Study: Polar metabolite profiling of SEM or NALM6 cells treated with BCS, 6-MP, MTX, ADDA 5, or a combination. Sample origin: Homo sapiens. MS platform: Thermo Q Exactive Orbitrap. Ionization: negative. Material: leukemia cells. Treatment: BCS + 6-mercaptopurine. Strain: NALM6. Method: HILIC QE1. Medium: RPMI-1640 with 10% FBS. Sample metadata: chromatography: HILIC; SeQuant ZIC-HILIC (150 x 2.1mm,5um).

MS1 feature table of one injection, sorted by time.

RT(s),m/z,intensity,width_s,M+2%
146,360.030,4.5e5,5,-
146,722.515,4.5e5,13,-
147,80.965,2.8e6,16,-
149,259.533,3.6e6,13,-
149,263.068,1.0e6,11,-
149,392.057,7.2e5,13,-
149,618.116,7.1e5,8,-
149,193.026,6.8e5,13,-
149,247.073,6.5e5,11,-
149,322.003,5.7e5,8,-
149,821.577,5.5e5,6,-
149,312.996,5.4e5,11,-
149,114.986,5.1e5,10,-
152,272.051,5.9e6,10,5
152,591.159,5.1e6,6,8
152,138.002,4.2e6,8,-
152,278.013,2.9e6,8,-
152,126.996,2.6e6,14,-
152,324.019,2.5e6,12,-
152,407.002,1.9e6,5,-
152,151.010,1.5e6,14,-
152,198.041,1.2e6,6,-
152,219.041,1.0e6,21,-
152,393.041,1.0e6,8,-
152,260.029,9.1e5,10,-
152,194.065,7.7e5,10,-
152,204.078,7.6e5,14,-
152,476.078,6.8e5,6,-
152,137.007,6.7e5,11,-
152,192.067,6.5e5,16,-
152,386.085,6.3e5,5,-
152,245.057,6.2e5,19,-
152,607.155,6.1e5,8,-
152,147.020,6.0e5,6,-
152,125.007,5.8e5,8,-
152,461.042,5.3e5,6,-
152,189.067,5.2e5,8,-
152,261.088,5.1e5,10,-
152,233.057,5.1e5,10,-
152,231.078,5.0e5,8,-
